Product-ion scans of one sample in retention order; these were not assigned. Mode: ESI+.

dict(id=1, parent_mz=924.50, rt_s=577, mz_array=np.array([922.7980, 916.5568, 915.5679, 914.5496, 912.5579, 912.3168, 911.3072, 909.5633, 909.3184, 909.0694, 908.8143, 908.5549, 905.5543, 904.8151]), intensity_array=np.array([0.630, 0.868, 0.525, 0.548, 0.859, 0.636, 0.549, 0.557, 0.944, 1.000, 0.938, 0.814, 0.548, 0.625]))

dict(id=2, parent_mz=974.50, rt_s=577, mz_array=np.array([971.8373, 971.3344, 968.5958, 967.8260, 965.0928, 964.8469, 964.6000, 964.3439, 964.0886, 963.5726, 961.5804, 960.5869, 956.8391, 956.5720]), intensity_array=np.array([0.425, 0.485, 0.391, 0.611, 0.407, 0.704, 1.000, 0.780, 0.559, 0.432, 0.845, 0.746, 0.388, 0.481]))

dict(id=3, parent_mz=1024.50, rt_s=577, mz_array=np.array([1022.5278, 1021.5073, 1019.6122, 1018.8802, 1009.5878, 1007.5049, 1006.9940, 1006.4891, 1005.9809, 1005.3650, 1004.6236, 1002.6050, 1002.1175, 1000.5947]), intensity_array=np.array([0.484, 0.657, 0.208, 0.195, 0.220, 0.312, 0.511, 1.000, 0.613, 0.199, 0.315, 0.195, 0.198, 0.248]))

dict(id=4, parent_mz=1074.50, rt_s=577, mz_array=np.array([1067.9639, 1067.5975, 1067.5338, 1066.5435, 1065.5411, 1064.3868, 1063.9796, 1059.5299, 1059.0109, 1054.4274, 1053.4167, 1052.1479, 1032.9772, 888.3243]), intensity_array=np.array([0.282, 0.300, 0.300, 0.525, 0.936, 0.317, 0.344, 0.335, 0.315, 0.504, 1.000, 0.460, 0.337, 0.323]))

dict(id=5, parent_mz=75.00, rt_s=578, mz_array=np.array([72.0808, 70.0642, 69.0450, 65.0360, 61.0390, 60.0434, 59.0518, 56.0509, 53.0360, 53.0013, 51.0211]), intensity_array=np.array([0.052, 0.154, 0.309, 0.058, 0.140, 0.069, 1.000, 0.061, 0.048, 0.112, 0.044]))

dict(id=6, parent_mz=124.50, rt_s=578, mz_array=np.array([121.0307, 119.0897, 118.0877, 114.0682, 93.0623, 91.0563, 77.0396, 73.0653, 72.0817, 70.0671, 65.0387, 59.0734, 59.0497, 58.0662]), intensity_array=np.array([0.113, 0.070, 1.000, 0.075, 0.084, 0.111, 0.071, 0.185, 0.097, 0.073, 0.108, 0.144, 0.262, 0.592]))

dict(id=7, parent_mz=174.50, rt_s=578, mz_array=np.array([170.0946, 163.1301, 163.0402, 162.1121, 157.0903, 149.0233, 135.1025, 135.0443, 105.0702, 91.0542, 77.0387, 73.0650, 70.0663, 55.0552]), intensity_array=np.array([0.340, 0.419, 0.625, 0.995, 0.653, 1.000, 0.490, 0.783, 0.506, 0.536, 0.501, 0.528, 0.362, 0.384]))

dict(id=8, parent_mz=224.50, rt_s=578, mz_array=np.array([220.1830, 217.1063, 207.1597, 206.1637, 205.1600, 171.1012, 165.0564, 159.0663, 149.0230, 143.0765, 93.0688, 91.0539, 77.0387, 73.0637]), intensity_array=np.array([0.248, 0.223, 0.430, 0.218, 0.825, 0.193, 0.266, 0.274, 1.000, 0.191, 0.441, 0.218, 0.249, 0.947]))

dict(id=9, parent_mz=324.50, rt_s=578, mz_array=np.array([317.1148, 315.1398, 310.1957, 302.1057, 301.1367, 289.1645, 265.1815, 256.1005, 255.1144, 228.1123, 227.1162, 201.1130, 197.9303, 133.0882]), intensity_array=np.array([0.452, 0.579, 0.400, 0.519, 1.000, 0.498, 0.334, 0.408, 0.485, 0.302, 0.433, 0.639, 0.328, 0.313]))

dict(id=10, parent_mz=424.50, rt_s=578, mz_array=np.array([421.2285, 418.1991, 415.2583, 414.2564, 413.2652, 411.2281, 409.1847, 405.2456, 403.1995, 328.1821, 295.1061, 197.0818, 195.0450, 133.0867]), intensity_array=np.array([0.662, 0.535, 0.495, 0.426, 0.803, 0.505, 0.957, 0.648, 0.471, 0.499, 0.801, 0.581, 0.458, 1.000]))

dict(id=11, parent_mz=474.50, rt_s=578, mz_array=np.array([472.2835, 463.2570, 459.2786, 453.2098, 446.1237, 445.1184, 429.0860, 369.1221, 341.0183, 283.1750, 221.0827, 177.1127, 133.0863, 89.0591]), intensity_array=np.array([0.232, 0.266, 0.232, 0.295, 0.429, 0.625, 0.489, 0.280, 0.729, 0.237, 0.318, 0.473, 1.000, 0.670]))

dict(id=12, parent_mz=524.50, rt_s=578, mz_array=np.array([521.2371, 519.1361, 507.2046, 504.1059, 503.1062, 415.0415, 283.0494, 282.0517, 281.0494, 221.0862, 177.1123, 147.0646, 133.0853, 89.0577]), intensity_array=np.array([0.170, 0.183, 0.416, 0.245, 0.282, 0.187, 0.177, 0.267, 1.000, 0.185, 0.191, 0.215, 0.389, 0.185]))

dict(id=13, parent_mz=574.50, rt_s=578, mz_array=np.array([571.2558, 569.3002, 567.2872, 565.2629, 564.3638, 563.2297, 560.3266, 557.3332, 553.3204, 553.2679, 551.2823, 349.2417, 331.2274, 133.0879]), intensity_array=np.array([0.248, 1.000, 0.590, 0.502, 0.458, 0.408, 0.370, 0.252, 0.344, 0.481, 0.337, 0.302, 0.276, 0.426]))

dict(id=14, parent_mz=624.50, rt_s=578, mz_array=np.array([620.3799, 620.2557, 619.7562, 619.3943, 614.3224, 613.3237, 612.1850, 611.1847, 610.1868, 606.3700, 601.2713, 355.0752, 166.0869, 133.0865]), intensity_array=np.array([0.275, 0.275, 0.335, 0.678, 0.392, 1.000, 0.340, 0.575, 0.604, 0.304, 0.471, 0.346, 0.342, 0.350]))

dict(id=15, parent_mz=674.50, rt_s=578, mz_array=np.array([672.9120, 672.4135, 671.3281, 669.3224, 664.4005, 663.8950, 659.3478, 658.3452, 657.3557, 655.3828, 650.9020, 650.3965, 177.1120, 133.0862]), intensity_array=np.array([0.410, 0.514, 0.312, 0.212, 0.463, 0.491, 0.264, 0.466, 1.000, 0.281, 0.242, 0.245, 0.236, 0.393]))

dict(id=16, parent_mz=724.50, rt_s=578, mz_array=np.array([717.4250, 717.3696, 716.9314, 716.4318, 715.3502, 713.3295, 708.4212, 707.9206, 705.3910, 704.8847, 701.3986, 699.2800, 177.0993, 133.0860]), intensity_array=np.array([0.383, 0.397, 0.725, 1.000, 0.520, 0.278, 0.421, 0.492, 0.297, 0.297, 0.304, 0.333, 0.323, 0.308]))

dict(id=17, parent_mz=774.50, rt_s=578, mz_array=np.array([772.0768, 771.4681, 766.2196, 763.3956, 762.4049, 761.3942, 760.9516, 760.3910, 759.3850, 759.2164, 758.2125, 757.3630, 752.8288, 752.4479]), intensity_array=np.array([0.612, 0.984, 0.599, 0.658, 0.685, 0.940, 0.658, 0.660, 1.000, 0.862, 0.748, 0.734, 0.679, 0.719]))

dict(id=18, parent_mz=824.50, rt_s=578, mz_array=np.array([824.5118, 821.7576, 821.5009, 821.2611, 820.7424, 818.4825, 817.4783, 816.5016, 814.2655, 807.2866, 805.4147, 801.3837, 797.7283, 797.4881]), intensity_array=np.array([0.594, 0.592, 0.833, 0.616, 0.490, 0.478, 0.628, 0.652, 0.525, 0.524, 1.000, 0.685, 0.544, 0.581]))

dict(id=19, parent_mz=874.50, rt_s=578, mz_array=np.array([872.5290, 870.0480, 868.5171, 866.5258, 865.2676, 864.5349, 856.3214, 854.2943, 853.7711, 853.5259, 853.2729, 853.0302, 852.5165, 849.7772]), intensity_array=np.array([0.819, 0.587, 0.815, 0.611, 0.536, 0.726, 0.685, 0.580, 0.684, 0.897, 1.000, 0.532, 0.556, 0.580]))

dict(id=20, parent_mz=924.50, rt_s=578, mz_array=np.array([918.5545, 918.3076, 917.5425, 916.5832, 912.5396, 912.3083, 911.2850, 909.5526, 909.3206, 909.0662, 908.8124, 908.5597, 908.3116, 904.5598]), intensity_array=np.array([0.489, 0.560, 0.532, 0.473, 0.571, 0.541, 0.472, 0.515, 0.522, 0.793, 1.000, 0.514, 0.592, 0.506]))

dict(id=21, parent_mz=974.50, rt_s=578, mz_array=np.array([967.8487, 965.0938, 964.8547, 964.5928, 964.3466, 964.1050, 963.5776, 962.5891, 961.5863, 961.1110, 960.5934, 957.5685, 956.5627, 953.0535]), intensity_array=np.array([0.482, 0.472, 0.735, 0.726, 0.760, 0.664, 0.612, 0.506, 0.480, 0.610, 0.794, 0.619, 1.000, 0.496]))

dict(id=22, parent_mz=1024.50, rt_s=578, mz_array=np.array([1022.5145, 1021.8477, 1021.5192, 1020.6265, 1020.3711, 1006.9994, 1006.4821, 1005.9877, 1005.5699, 1004.6099, 1003.1089, 1002.5986, 1001.6047, 992.1124]), intensity_array=np.array([0.332, 0.246, 0.519, 0.292, 0.280, 0.426, 1.000, 0.887, 0.363, 0.334, 0.328, 0.250, 0.408, 0.248]))

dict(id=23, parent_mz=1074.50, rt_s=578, mz_array=np.array([1070.6549, 1068.6295, 1066.5332, 1065.5475, 1063.6343, 1062.5361, 1060.3916, 1058.6522, 1057.9967, 1057.6256, 1057.4020, 1055.4050, 1054.4146, 1053.4238]), intensity_array=np.array([0.384, 0.573, 0.946, 1.000, 0.630, 0.519, 0.461, 0.435, 0.519, 0.516, 0.394, 0.421, 0.725, 0.872]))

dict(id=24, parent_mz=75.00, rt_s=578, mz_array=np.array([72.0766, 70.0621, 69.0440, 61.0377, 60.0801, 60.0458, 59.0503, 55.0519, 53.0012]), intensity_array=np.array([0.041, 0.156, 0.139, 0.172, 0.082, 0.108, 1.000, 0.050, 0.150]))

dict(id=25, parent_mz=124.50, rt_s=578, mz_array=np.array([121.0300, 119.0840, 118.0851, 117.0582, 114.0904, 89.0582, 84.9589, 73.0636, 72.0804, 70.0643, 65.0384, 59.0707, 59.0479, 58.0649]), intensity_array=np.array([0.086, 0.090, 1.000, 0.086, 0.133, 0.082, 0.082, 0.248, 0.185, 0.106, 0.154, 0.198, 0.270, 0.505]))

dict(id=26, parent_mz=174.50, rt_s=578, mz_array=np.array([171.1032, 163.1326, 163.0416, 162.1134, 157.0896, 149.0249, 135.1062, 135.0473, 133.0642, 107.0765, 103.0391, 89.0609, 73.0655, 55.0537]), intensity_array=np.array([0.220, 0.431, 0.437, 1.000, 0.257, 0.656, 0.332, 0.411, 0.250, 0.216, 0.252, 0.311, 0.373, 0.239]))

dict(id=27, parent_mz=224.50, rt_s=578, mz_array=np.array([220.1792, 219.1690, 218.1089, 217.1049, 211.0889, 207.1586, 205.1568, 188.0704, 171.0990, 165.0522, 159.0623, 149.0232, 131.1050, 73.0638]), intensity_array=np.array([0.551, 0.426, 0.273, 0.537, 0.283, 0.516, 1.000, 0.290, 0.307, 0.302, 0.444, 0.777, 0.414, 0.655]))

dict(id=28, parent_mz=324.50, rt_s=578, mz_array=np.array([321.1300, 317.1256, 315.1356, 307.1339, 302.1028, 301.1368, 287.1065, 273.1253, 256.1020, 255.1107, 241.0980, 227.1238, 201.1131, 133.0872]), intensity_array=np.array([0.473, 0.639, 0.723, 0.528, 0.499, 1.000, 0.352, 0.384, 0.357, 0.690, 0.571, 0.492, 0.590, 0.626]))

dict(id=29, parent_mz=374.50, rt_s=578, mz_array=np.array([371.1036, 369.1967, 367.1212, 365.1560, 357.0729, 356.0709, 355.0724, 351.1468, 341.0982, 281.0551, 267.0008, 149.0236, 133.0878, 131.0670]), intensity_array=np.array([0.303, 0.173, 0.307, 0.283, 0.206, 0.313, 1.000, 0.232, 0.161, 0.167, 0.327, 0.717, 0.216, 0.163]))

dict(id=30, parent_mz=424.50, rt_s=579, mz_array=np.array([421.2135, 415.2590, 414.2729, 409.1833, 405.2475, 405.1442, 399.2014, 299.1449, 295.1060, 221.0833, 185.1162, 177.1143, 133.0853, 89.0600]), intensity_array=np.array([1.000, 0.594, 0.525, 0.510, 0.451, 0.450, 0.457, 0.464, 0.675, 0.533, 0.441, 0.560, 0.961, 0.546]))

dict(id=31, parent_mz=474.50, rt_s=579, mz_array=np.array([472.2851, 459.2842, 453.2064, 446.1244, 445.1219, 430.0974, 429.0914, 341.0153, 221.0849, 207.0305, 177.1124, 147.0627, 133.0845, 89.0580]), intensity_array=np.array([0.612, 0.307, 0.272, 0.454, 0.904, 0.279, 0.371, 0.830, 0.310, 0.329, 0.459, 0.413, 1.000, 0.807]))

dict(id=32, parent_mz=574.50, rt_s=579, mz_array=np.array([569.2891, 568.2837, 567.2766, 565.2745, 564.3656, 560.3139, 554.3361, 553.3260, 553.2714, 551.2846, 545.3289, 331.2292, 177.1136, 133.0847]), intensity_array=np.array([1.000, 0.278, 0.459, 0.326, 0.485, 0.359, 0.247, 0.254, 0.535, 0.260, 0.285, 0.472, 0.256, 0.504]))

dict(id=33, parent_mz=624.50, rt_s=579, mz_array=np.array([620.3835, 620.2540, 619.3865, 614.3271, 613.3215, 612.1820, 611.1848, 610.1862, 608.3793, 606.3722, 601.2621, 355.0710, 166.0860, 133.0856]), intensity_array=np.array([0.604, 0.283, 1.000, 0.363, 0.947, 0.375, 0.569, 0.875, 0.358, 0.276, 0.443, 0.428, 0.304, 0.315]))

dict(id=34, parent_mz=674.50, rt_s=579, mz_array=np.array([672.9146, 672.4128, 671.3354, 664.3953, 663.8991, 659.3531, 658.3525, 657.3527, 655.3042, 652.3901, 650.8974, 650.3979, 642.3883, 133.0859]), intensity_array=np.array([0.435, 0.552, 0.325, 0.341, 0.384, 0.242, 0.456, 1.000, 0.202, 0.304, 0.254, 0.257, 0.189, 0.416]))

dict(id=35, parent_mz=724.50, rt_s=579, mz_array=np.array([718.3851, 717.3676, 716.9376, 716.4352, 715.8566, 715.3505, 708.4224, 707.9174, 705.3920, 701.3893, 699.2850, 698.7859, 177.0858, 133.0855]), intensity_array=np.array([0.317, 0.517, 0.535, 1.000, 0.263, 0.526, 0.469, 0.449, 0.347, 0.276, 0.380, 0.315, 0.263, 0.307]))

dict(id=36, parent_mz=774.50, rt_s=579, mz_array=np.array([772.4586, 771.8702, 770.9101, 768.3514, 763.4070, 762.4285, 761.3981, 760.4507, 759.8873, 759.3653, 758.3766, 757.3641, 752.4503, 751.4550]), intensity_array=np.array([0.364, 0.371, 0.355, 0.300, 0.418, 0.471, 0.849, 0.401, 0.393, 1.000, 0.344, 0.683, 0.343, 0.367]))

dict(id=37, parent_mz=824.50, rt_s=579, mz_array=np.array([824.4977, 821.5050, 818.5110, 816.7245, 816.4811, 814.4993, 811.5009, 810.3009, 805.4272, 804.4335, 803.7193, 803.4088, 801.3904, 798.2574]), intensity_array=np.array([1.000, 0.763, 0.448, 0.595, 0.809, 0.498, 0.582, 0.483, 0.668, 0.594, 0.516, 0.458, 0.680, 0.455]))

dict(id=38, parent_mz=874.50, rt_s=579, mz_array=np.array([872.5301, 870.5339, 868.5251, 864.5372, 863.5212, 860.7566, 859.5263, 859.2846, 857.2878, 853.5284, 853.2828, 852.7883, 852.5231, 849.0249]), intensity_array=np.array([0.821, 0.618, 0.735, 0.710, 0.758, 0.627, 0.754, 0.721, 0.730, 0.931, 1.000, 0.634, 0.706, 0.680]))

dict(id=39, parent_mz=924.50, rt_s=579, mz_array=np.array([919.3152, 917.5443, 916.5680, 914.5680, 912.5502, 909.5640, 909.3174, 909.0674, 908.8141, 908.5629, 908.0614, 905.0696, 904.5569, 904.3176]), intensity_array=np.array([0.396, 0.525, 0.755, 0.402, 0.599, 0.436, 0.713, 1.000, 0.964, 0.736, 0.406, 0.393, 0.406, 0.413]))

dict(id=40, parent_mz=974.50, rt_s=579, mz_array=np.array([967.5838, 966.5463, 965.5688, 965.3429, 965.0994, 964.8435, 964.5901, 964.3381, 964.0922, 960.5763, 959.5670, 957.5775, 956.5663, 952.5498]), intensity_array=np.array([0.526, 0.569, 0.595, 0.533, 0.569, 0.595, 0.667, 0.622, 0.595, 1.000, 0.472, 0.679, 0.941, 0.513]))

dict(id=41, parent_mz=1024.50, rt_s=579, mz_array=np.array([1022.5458, 1021.5066, 1021.3542, 1020.8745, 1011.2969, 1009.5476, 1007.4940, 1006.9929, 1006.4929, 1005.9937, 1005.5871, 1004.6146, 1002.6045, 1001.6015]), intensity_array=np.array([0.445, 0.542, 0.228, 0.205, 0.202, 0.214, 0.379, 0.368, 1.000, 0.515, 0.355, 0.339, 0.248, 0.226]))

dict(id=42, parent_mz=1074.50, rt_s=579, mz_array=np.array([1069.6462, 1067.9181, 1066.5698, 1065.5566, 1058.6520, 1058.3287, 1057.6257, 1057.3815, 1056.9829, 1054.4153, 1053.4132, 1051.5988, 1050.6267, 1048.1371]), intensity_array=np.array([0.382, 0.518, 0.778, 1.000, 0.415, 0.405, 0.590, 0.587, 0.418, 0.651, 0.884, 0.588, 0.402, 0.526]))

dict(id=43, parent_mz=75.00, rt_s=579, mz_array=np.array([72.0806, 70.0650, 69.0428, 66.0434, 61.0333, 60.0786, 59.0548, 57.0672, 56.0472, 55.0534, 53.0403, 53.0003]), intensity_array=np.array([0.113, 0.180, 0.262, 0.077, 0.321, 0.152, 1.000, 0.044, 0.052, 0.042, 0.055, 0.129]))

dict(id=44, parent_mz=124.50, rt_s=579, mz_array=np.array([122.0962, 121.0319, 119.0902, 118.0852, 114.0911, 93.0624, 91.0527, 84.0450, 73.0629, 70.0631, 65.0378, 59.0716, 59.0485, 58.0647]), intensity_array=np.array([0.144, 0.105, 0.117, 1.000, 0.103, 0.124, 0.106, 0.115, 0.269, 0.140, 0.189, 0.259, 0.170, 0.651]))

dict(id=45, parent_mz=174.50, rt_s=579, mz_array=np.array([163.1327, 163.0419, 162.1122, 156.0812, 149.0248, 135.1016, 135.0443, 115.0521, 107.0712, 105.0713, 91.0542, 89.0599, 73.0641, 70.0652]), intensity_array=np.array([0.483, 0.399, 1.000, 0.334, 0.718, 0.312, 0.573, 0.317, 0.649, 0.347, 0.402, 0.411, 0.379, 0.351]))

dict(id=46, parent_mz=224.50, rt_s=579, mz_array=np.array([220.1801, 219.0540, 217.1068, 207.1650, 206.1598, 205.1562, 165.0525, 159.0647, 149.0220, 131.1026, 129.0696, 121.0659, 91.0540, 73.0634]), intensity_array=np.array([0.405, 0.172, 0.453, 0.398, 0.202, 1.000, 0.312, 0.241, 0.787, 0.284, 0.179, 0.171, 0.162, 0.406]))

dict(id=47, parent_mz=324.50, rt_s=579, mz_array=np.array([315.1369, 311.1541, 303.1189, 302.1055, 301.1442, 289.1597, 273.1268, 255.1126, 253.1547, 241.1004, 213.0999, 201.1148, 197.9292, 133.0894]), intensity_array=np.array([0.820, 0.498, 0.544, 0.569, 1.000, 0.544, 0.517, 0.596, 0.474, 0.775, 0.566, 0.929, 0.460, 0.584]))

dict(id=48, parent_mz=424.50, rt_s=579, mz_array=np.array([421.2108, 415.2484, 413.2506, 410.1882, 409.1886, 405.2493, 405.2083, 405.1545, 341.0228, 295.0973, 293.1389, 221.0839, 177.1101, 133.0833]), intensity_array=np.array([0.758, 1.000, 0.423, 0.406, 0.870, 0.432, 0.448, 0.406, 0.496, 0.566, 0.414, 0.500, 0.537, 0.791]))

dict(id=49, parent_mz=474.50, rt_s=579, mz_array=np.array([472.2826, 459.2810, 453.2112, 445.1211, 429.0896, 371.2269, 342.0189, 341.0173, 327.2033, 221.0858, 177.1115, 147.0659, 133.0860, 89.0598]), intensity_array=np.array([0.318, 0.290, 0.242, 0.756, 0.486, 0.271, 0.275, 0.814, 0.215, 0.259, 0.457, 0.358, 1.000, 0.720]))

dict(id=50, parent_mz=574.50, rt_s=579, mz_array=np.array([570.3032, 569.2901, 568.2574, 567.2701, 565.2778, 564.3619, 560.3336, 557.3314, 554.2524, 553.3298, 553.2679, 551.2888, 177.1126, 133.0865]), intensity_array=np.array([0.292, 1.000, 0.281, 0.491, 0.245, 0.355, 0.237, 0.236, 0.265, 0.329, 0.468, 0.247, 0.300, 0.398]))

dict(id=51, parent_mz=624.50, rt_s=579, mz_array=np.array([620.3854, 619.3869, 614.3220, 613.3161, 612.1843, 611.3266, 611.1865, 610.1822, 608.3757, 606.3680, 601.2611, 355.0692, 166.0851, 133.0839]), intensity_array=np.array([0.482, 0.858, 0.281, 1.000, 0.355, 0.204, 0.456, 0.864, 0.257, 0.220, 0.430, 0.492, 0.267, 0.266]))

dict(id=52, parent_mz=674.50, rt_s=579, mz_array=np.array([672.9081, 672.4105, 669.3040, 664.3969, 663.8923, 659.3436, 658.3487, 657.3461, 655.3578, 653.3656, 652.4053, 177.1114, 133.0850, 89.0588]), intensity_array=np.array([0.236, 0.299, 0.233, 0.204, 0.242, 0.195, 0.336, 1.000, 0.190, 0.200, 0.229, 0.257, 0.361, 0.234]))

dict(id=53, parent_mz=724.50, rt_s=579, mz_array=np.array([718.3892, 717.4272, 717.3651, 716.9346, 716.4336, 715.3497, 708.4221, 707.9185, 705.3904, 704.8862, 701.3806, 699.2813, 698.7872, 177.0878]), intensity_array=np.array([0.371, 0.428, 0.299, 0.755, 1.000, 0.494, 0.470, 0.571, 0.320, 0.313, 0.287, 0.431, 0.322, 0.273]))

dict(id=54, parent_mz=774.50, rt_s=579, mz_array=np.array([772.4459, 772.2784, 771.4548, 768.2584, 765.4696, 762.4028, 761.3969, 760.9599, 760.4680, 759.8899, 759.3799, 759.2335, 758.2309, 757.3619]), intensity_array=np.array([0.413, 0.323, 0.382, 0.441, 0.329, 0.417, 1.000, 0.343, 0.484, 0.513, 0.774, 0.446, 0.542, 0.430]))

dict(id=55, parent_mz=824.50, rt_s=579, mz_array=np.array([822.4642, 821.9953, 821.5028, 816.4725, 815.4994, 811.2801, 809.4918, 806.4316, 805.4225, 804.4306, 803.4053, 802.3699, 801.3961, 794.4893]), intensity_array=np.array([0.691, 0.490, 0.665, 1.000, 0.514, 0.637, 0.573, 0.711, 0.772, 0.808, 0.994, 0.484, 0.894, 0.541]))

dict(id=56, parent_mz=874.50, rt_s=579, mz_array=np.array([872.5204, 870.5419, 870.2988, 870.0362, 868.5162, 866.5190, 864.5329, 863.5333, 856.5162, 854.4902, 854.2854, 853.5349, 853.2806, 852.5226]), intensity_array=np.array([0.599, 0.584, 0.585, 0.622, 0.759, 0.808, 0.569, 0.693, 0.605, 0.581, 0.593, 1.000, 0.691, 0.689]))

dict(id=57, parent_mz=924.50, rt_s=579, mz_array=np.array([919.5541, 916.5621, 915.3246, 914.5436, 913.0611, 912.5338, 909.5635, 909.3090, 909.0602, 908.8169, 908.5558, 908.3239, 905.2800, 904.5528]), intensity_array=np.array([0.429, 0.546, 0.438, 0.429, 0.418, 0.796, 0.526, 0.588, 0.473, 1.000, 0.517, 0.428, 0.585, 0.444]))

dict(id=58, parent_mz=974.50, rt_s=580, mz_array=np.array([967.5698, 964.8417, 964.5950, 964.3333, 964.0927, 961.5729, 961.3354, 960.6003, 959.8500, 958.5702, 958.0726, 957.5607, 957.2784, 955.8376]), intensity_array=np.array([0.709, 0.708, 0.992, 0.682, 0.645, 0.845, 0.739, 1.000, 0.693, 0.654, 0.588, 0.841, 0.609, 0.608]))

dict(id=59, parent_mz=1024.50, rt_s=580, mz_array=np.array([1022.5437, 1021.5214, 1020.3983, 1020.1410, 1017.4840, 1009.5787, 1007.5109, 1007.0027, 1006.4879, 1005.9963, 1005.5905, 1002.6125, 1001.6009, 996.3676]), intensity_array=np.array([0.564, 0.694, 0.320, 0.335, 0.396, 0.309, 0.485, 0.470, 1.000, 0.856, 0.333, 0.333, 0.392, 0.368]))

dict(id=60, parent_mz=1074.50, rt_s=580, mz_array=np.array([1068.6427, 1067.6172, 1067.5194, 1066.5576, 1065.5566, 1058.9994, 1058.3606, 1056.5879, 1054.6300, 1054.4365, 1053.6317, 1053.4275, 1051.0948, 1050.5308]), intensity_array=np.array([0.417, 0.463, 0.382, 0.819, 0.707, 0.496, 0.426, 0.459, 0.506, 0.495, 0.426, 1.000, 0.365, 0.403]))

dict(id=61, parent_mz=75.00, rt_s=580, mz_array=np.array([72.0803, 69.0441, 67.0537, 61.0363, 60.0477, 59.0507, 58.0286, 56.0473, 55.0527, 53.0380, 53.0023]), intensity_array=np.array([0.082, 0.199, 0.045, 0.130, 0.144, 1.000, 0.050, 0.042, 0.055, 0.094, 0.057]))

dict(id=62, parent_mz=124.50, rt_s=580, mz_array=np.array([122.0967, 121.0332, 119.0884, 118.0880, 114.0663, 91.0539, 77.0390, 73.0658, 72.0803, 70.0648, 65.0392, 59.0729, 59.0498, 58.0655]), intensity_array=np.array([0.094, 0.136, 0.109, 1.000, 0.123, 0.159, 0.123, 0.192, 0.135, 0.086, 0.133, 0.170, 0.285, 0.618]))

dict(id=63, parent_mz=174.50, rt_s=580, mz_array=np.array([171.1012, 163.1286, 163.0369, 162.1115, 159.0923, 149.0222, 135.0976, 135.0430, 107.0693, 89.0586, 77.0381, 73.0636, 59.0476, 55.0539]), intensity_array=np.array([0.302, 0.708, 0.421, 1.000, 0.304, 0.613, 0.318, 0.490, 0.324, 0.445, 0.312, 0.327, 0.343, 0.310]))

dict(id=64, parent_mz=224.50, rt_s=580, mz_array=np.array([220.1802, 217.1021, 207.1620, 205.1557, 185.1227, 177.0538, 165.0557, 159.0659, 149.0225, 145.0972, 131.1029, 93.0677, 91.0532, 73.0635]), intensity_array=np.array([0.297, 0.295, 0.343, 1.000, 0.195, 0.224, 0.269, 0.308, 0.981, 0.195, 0.290, 0.224, 0.227, 0.567]))

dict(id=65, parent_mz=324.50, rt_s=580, mz_array=np.array([319.1832, 317.1208, 315.1377, 309.1283, 307.1781, 302.1219, 301.1374, 289.1652, 273.1308, 255.1119, 241.0990, 201.1131, 133.0850, 112.8952]), intensity_array=np.array([0.329, 0.696, 0.375, 0.343, 0.269, 0.591, 1.000, 0.279, 0.281, 0.312, 0.408, 0.608, 0.380, 0.263]))

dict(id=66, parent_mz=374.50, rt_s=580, mz_array=np.array([372.1140, 371.1098, 369.1409, 367.1217, 365.1642, 357.0862, 356.0754, 355.0727, 351.1526, 333.1172, 266.9982, 207.1120, 149.0221, 133.0865]), intensity_array=np.array([0.333, 0.483, 0.426, 0.257, 0.350, 0.373, 0.306, 1.000, 0.437, 0.295, 0.595, 0.269, 0.790, 0.244]))

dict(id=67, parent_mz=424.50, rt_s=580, mz_array=np.array([421.2135, 416.2295, 415.2443, 414.2670, 411.1928, 409.1823, 405.2405, 403.2036, 295.1013, 293.1389, 265.1591, 221.0876, 149.0247, 133.0863]), intensity_array=np.array([0.772, 0.866, 1.000, 0.646, 0.923, 0.819, 0.597, 0.624, 0.921, 0.570, 0.518, 0.700, 0.548, 0.886]))

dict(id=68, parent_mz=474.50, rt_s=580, mz_array=np.array([459.2818, 459.1914, 452.2682, 445.1260, 430.1010, 429.0908, 369.1260, 341.0207, 221.0868, 207.0361, 177.1119, 147.0671, 133.0853, 89.0597]), intensity_array=np.array([0.269, 0.238, 0.241, 0.749, 0.230, 0.530, 0.435, 0.649, 0.331, 0.389, 0.321, 0.433, 0.830, 1.000]))

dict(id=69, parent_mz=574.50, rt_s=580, mz_array=np.array([571.3168, 570.3049, 569.3000, 567.2855, 565.2529, 564.3633, 563.2374, 562.3654, 560.3226, 554.2650, 553.2683, 551.2503, 331.2304, 133.0878]), intensity_array=np.array([0.430, 0.539, 1.000, 0.708, 0.836, 0.716, 0.566, 0.447, 0.456, 0.465, 0.691, 0.736, 0.518, 0.732]))

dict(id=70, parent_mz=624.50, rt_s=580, mz_array=np.array([620.3759, 619.3879, 617.4720, 614.3132, 613.3167, 612.1791, 611.3296, 611.1850, 610.1782, 601.2576, 355.0673, 177.1092, 166.0846, 133.0847]), intensity_array=np.array([0.675, 1.000, 0.260, 0.260, 0.979, 0.449, 0.294, 0.667, 0.791, 0.519, 0.490, 0.252, 0.370, 0.298]))

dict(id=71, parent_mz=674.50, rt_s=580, mz_array=np.array([672.9105, 672.4090, 671.3124, 669.3105, 664.3907, 663.8908, 659.3470, 658.3436, 657.3443, 656.3372, 655.3278, 652.4033, 177.1103, 133.0849]), intensity_array=np.array([0.267, 0.333, 0.176, 0.178, 0.189, 0.208, 0.216, 0.390, 1.000, 0.128, 0.176, 0.172, 0.169, 0.225]))

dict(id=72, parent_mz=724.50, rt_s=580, mz_array=np.array([718.3832, 717.4407, 717.3695, 716.9385, 716.4388, 715.8663, 715.3549, 713.3444, 708.4174, 707.9258, 704.8889, 701.3955, 699.2879, 133.0866]), intensity_array=np.array([0.500, 0.338, 0.547, 0.876, 1.000, 0.321, 0.584, 0.529, 0.640, 0.563, 0.442, 0.692, 0.372, 0.372]))

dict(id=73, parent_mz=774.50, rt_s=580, mz_array=np.array([772.0869, 771.8822, 771.4490, 763.4100, 762.4002, 761.3939, 760.4581, 760.3851, 759.8802, 759.3820, 758.2372, 757.3577, 752.4524, 751.3882]), intensity_array=np.array([0.416, 0.652, 0.699, 0.478, 0.504, 0.816, 0.541, 0.576, 0.685, 1.000, 0.503, 0.522, 0.555, 0.404]))

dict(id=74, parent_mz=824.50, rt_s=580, mz_array=np.array([824.5082, 821.2669, 820.4833, 820.2709, 819.4828, 817.4542, 816.4992, 816.3126, 808.8400, 806.4168, 805.4180, 804.4548, 803.3927, 801.3870]), intensity_array=np.array([0.377, 0.402, 0.439, 0.438, 0.449, 0.493, 0.758, 0.458, 0.529, 0.453, 0.809, 0.524, 0.562, 1.000]))

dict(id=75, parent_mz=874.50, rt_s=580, mz_array=np.array([872.5270, 872.3157, 870.5261, 868.5156, 866.2672, 863.2611, 862.5284, 860.7277, 860.2878, 853.5274, 853.2886, 852.5111, 852.2664, 849.0110]), intensity_array=np.array([0.736, 0.671, 0.533, 0.660, 0.550, 0.668, 0.466, 0.475, 0.540, 0.960, 1.000, 0.632, 0.546, 0.484]))

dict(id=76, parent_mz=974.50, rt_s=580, mz_array=np.array([972.3480, 968.3280, 965.5988, 965.1088, 964.8476, 964.6017, 964.3510, 964.0980, 963.8299, 962.5779, 961.5889, 960.5940, 958.3295, 956.5701]), intensity_array=np.array([0.646, 0.598, 0.525, 0.565, 0.545, 1.000, 0.864, 0.607, 0.534, 0.533, 0.682, 0.745, 0.619, 0.552]))

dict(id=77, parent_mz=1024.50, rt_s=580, mz_array=np.array([1022.6204, 1022.5297, 1021.5233, 1020.1252, 1015.3675, 1008.0215, 1007.5125, 1007.0040, 1006.4954, 1005.9930, 1005.6095, 1004.6088, 1001.5988, 1001.3476]), intensity_array=np.array([0.282, 0.477, 0.838, 0.296, 0.302, 0.302, 0.380, 0.603, 0.929, 1.000, 0.495, 0.386, 0.314, 0.300]))

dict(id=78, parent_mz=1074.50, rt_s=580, mz_array=np.array([1072.3978, 1069.5889, 1068.6287, 1068.1477, 1066.5707, 1065.5488, 1062.6245, 1059.6260, 1058.6300, 1056.4092, 1054.4272, 1053.3955, 1051.8782, 1051.5586]), intensity_array=np.array([0.441, 0.652, 0.476, 0.416, 0.569, 1.000, 0.393, 0.451, 0.496, 0.472, 0.508, 0.555, 0.452, 0.405]))

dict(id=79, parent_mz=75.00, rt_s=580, mz_array=np.array([72.0774, 72.0410, 70.0630, 69.0427, 61.0393, 61.0265, 60.0515, 59.0497, 55.0532, 53.0015]), intensity_array=np.array([0.079, 0.060, 0.044, 0.256, 0.140, 0.040, 0.108, 1.000, 0.072, 0.116]))

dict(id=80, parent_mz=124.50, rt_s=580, mz_array=np.array([121.0278, 120.0793, 119.0902, 118.0863, 114.0721, 93.0557, 91.0572, 73.0663, 70.0648, 65.0398, 59.0727, 59.0508, 58.0651, 55.0545]), intensity_array=np.array([0.162, 0.219, 0.126, 1.000, 0.121, 0.110, 0.177, 0.234, 0.124, 0.220, 0.130, 0.285, 0.791, 0.128]))

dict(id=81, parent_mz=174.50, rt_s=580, mz_array=np.array([163.1319, 163.0347, 162.1113, 157.0866, 149.0220, 135.0434, 117.0594, 107.0718, 105.0679, 91.0543, 89.0593, 77.0371, 69.0673, 55.0534]), intensity_array=np.array([1.000, 0.379, 0.698, 0.594, 0.751, 0.611, 0.345, 0.453, 0.404, 0.476, 0.680, 0.488, 0.481, 0.652]))

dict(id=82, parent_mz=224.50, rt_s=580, mz_array=np.array([220.1833, 217.1105, 207.1667, 205.1599, 165.0593, 159.0672, 155.0706, 149.0240, 145.1011, 115.0558, 93.0712, 91.0557, 77.0385, 73.0655]), intensity_array=np.array([0.214, 0.250, 0.281, 0.740, 0.293, 0.330, 0.206, 1.000, 0.204, 0.194, 0.229, 0.371, 0.320, 0.978]))

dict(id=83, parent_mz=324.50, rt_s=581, mz_array=np.array([321.1347, 319.1188, 317.1154, 315.1339, 309.2100, 305.1311, 302.0984, 301.1364, 273.1210, 255.1108, 241.0970, 201.1150, 133.0845, 112.8939]), intensity_array=np.array([0.704, 0.507, 0.688, 0.449, 0.540, 0.564, 0.425, 1.000, 0.575, 0.466, 0.465, 0.560, 0.528, 0.462]))

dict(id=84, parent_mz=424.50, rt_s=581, mz_array=np.array([422.2369, 421.2152, 416.2567, 415.2544, 413.2684, 410.1891, 409.1807, 405.2441, 295.1072, 221.0861, 185.1160, 133.0851, 112.8935, 89.0582]), intensity_array=np.array([0.625, 0.806, 0.476, 0.724, 0.835, 0.447, 0.604, 0.689, 0.501, 0.726, 0.484, 1.000, 0.489, 0.589]))

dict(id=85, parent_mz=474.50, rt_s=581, mz_array=np.array([472.2887, 465.1650, 463.2717, 459.2819, 446.1227, 445.1250, 429.0869, 371.2264, 342.0237, 341.0199, 221.0844, 177.1123, 133.0851, 89.0586]), intensity_array=np.array([0.369, 0.283, 0.283, 0.394, 0.325, 0.750, 0.519, 0.312, 0.271, 0.975, 0.341, 0.631, 1.000, 0.714]))

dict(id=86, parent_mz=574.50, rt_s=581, mz_array=np.array([569.2913, 567.2638, 565.2647, 564.3657, 563.4045, 563.2444, 562.3511, 560.3263, 559.3188, 556.2546, 553.2584, 551.2849, 331.2300, 133.0855]), intensity_array=np.array([1.000, 0.762, 0.479, 0.525, 0.263, 0.391, 0.338, 0.418, 0.285, 0.278, 0.896, 0.312, 0.260, 0.390]))

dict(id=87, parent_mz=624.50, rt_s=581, mz_array=np.array([620.3770, 620.2451, 619.3795, 617.4692, 614.3245, 613.3242, 612.1837, 611.1825, 610.1819, 606.3712, 601.2633, 355.0669, 166.0852, 133.0839]), intensity_array=np.array([0.298, 0.263, 0.676, 0.377, 0.227, 1.000, 0.274, 0.446, 0.588, 0.242, 0.503, 0.425, 0.229, 0.243]))

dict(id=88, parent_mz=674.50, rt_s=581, mz_array=np.array([672.9163, 672.4125, 671.3264, 669.3164, 664.4048, 663.8975, 659.3558, 658.3502, 657.3481, 655.3782, 655.2909, 650.9034, 177.1101, 133.0848]), intensity_array=np.array([0.256, 0.339, 0.308, 0.283, 0.216, 0.195, 0.203, 0.438, 1.000, 0.184, 0.152, 0.168, 0.190, 0.270]))

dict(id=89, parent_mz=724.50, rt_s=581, mz_array=np.array([718.3820, 717.3941, 716.9392, 716.4380, 715.8601, 715.3613, 713.3431, 708.4315, 707.9246, 704.8843, 701.3849, 699.7819, 699.2852, 133.0866]), intensity_array=np.array([0.319, 0.488, 0.640, 1.000, 0.354, 0.311, 0.384, 0.313, 0.484, 0.356, 0.345, 0.324, 0.505, 0.393]))

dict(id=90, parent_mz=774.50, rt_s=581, mz_array=np.array([771.6868, 771.4379, 764.4291, 763.4191, 762.4332, 761.3824, 760.3790, 759.8913, 759.3778, 759.2296, 758.2271, 757.3701, 751.9312, 751.4047]), intensity_array=np.array([0.349, 0.415, 0.427, 0.348, 0.505, 0.734, 0.367, 0.406, 1.000, 0.334, 0.554, 0.655, 0.481, 0.436]))

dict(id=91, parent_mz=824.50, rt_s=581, mz_array=np.array([824.5061, 822.4880, 821.5024, 819.7668, 816.3107, 815.4863, 814.4729, 814.2550, 811.2823, 808.8522, 805.4162, 803.3976, 802.3891, 801.3770]), intensity_array=np.array([0.420, 0.429, 0.499, 0.442, 0.578, 0.790, 0.609, 0.450, 0.471, 0.428, 0.629, 1.000, 0.482, 0.728]))

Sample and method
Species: Homo sapiens
Acquired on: TripleTOF 5600+
Material: serum
Method: SWATH positive mode
Clinical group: NASH with hepatocellular carcinoma
Study: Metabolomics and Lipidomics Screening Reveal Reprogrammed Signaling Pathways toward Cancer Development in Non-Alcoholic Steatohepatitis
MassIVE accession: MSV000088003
